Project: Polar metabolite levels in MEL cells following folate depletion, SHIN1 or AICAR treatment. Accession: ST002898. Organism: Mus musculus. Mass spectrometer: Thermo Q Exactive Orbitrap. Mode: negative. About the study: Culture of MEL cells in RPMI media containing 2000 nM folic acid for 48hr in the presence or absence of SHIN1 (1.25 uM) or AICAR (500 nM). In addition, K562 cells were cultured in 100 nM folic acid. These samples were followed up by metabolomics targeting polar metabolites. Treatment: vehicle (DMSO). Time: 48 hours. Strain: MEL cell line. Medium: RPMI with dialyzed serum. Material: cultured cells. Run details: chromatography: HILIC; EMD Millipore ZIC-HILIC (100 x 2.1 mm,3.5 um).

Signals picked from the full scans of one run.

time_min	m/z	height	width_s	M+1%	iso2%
8.34	279.052	4.7e8	20	9	2
8.34	278.056	1.1e8	20	-	-
8.34	309.063	1.9e6	18	-	-
8.38	313.023	3.5e7	16	9	6
8.38	295.012	2.5e7	14	9	-
8.38	135.036	2.5e7	16	-	-
8.38	135.024	1.8e7	11	-	-
8.38	75.009	1.8e7	7	-	-
8.38	165.040	1.5e7	14	-	-
8.38	135.022	9.1e6	9	-	-
8.38	245.043	7.0e6	11	-	-
8.38	135.039	6.2e6	14	-	-
8.38	391.000	3.5e6	16	-	-
8.38	279.032	1.1e6	11	-	-
8.42	136.033	1.9e8	14	1	1
8.42	271.066	5.0e7	14	8	2
8.42	137.034	4.3e7	14	5	-
8.42	431.049	2.8e7	14	13	-
8.42	135.035	2.6e7	16	-	-
8.42	293.048	1.2e7	16	14	-
8.42	135.071	7.9e6	11	-	-
8.42	134.987	6.0e6	14	-	-
8.42	429.073	1.4e6	14	-	-
8.45	135.025	2.4e7	7	-	-
8.45	105.019	9.3e6	14	-	-
8.45	89.024	8.6e6	16	-	-
8.45	134.989	3.6e6	9	-	-
8.45	71.014	2.9e6	25	-	-
8.45	130.998	2.5e6	7	-	-
8.45	318.083	1.4e6	61	-	-
8.49	96.970	6.4e6	9	-	-
8.49	187.024	4.0e6	9	-	-
8.53	281.051	3.0e7	11	10	-
8.53	115.003	6.6e6	7	-	-
8.53	315.056	2.6e6	9	-	-
8.53	192.988	1.1e6	9	-	-
8.57	105.019	9.3e6	20	-	-
8.57	98.967	3.8e6	14	-	-
8.57	88.004	1.0e6	30	-	-
8.60	145.014	7.4e8	11	6	1
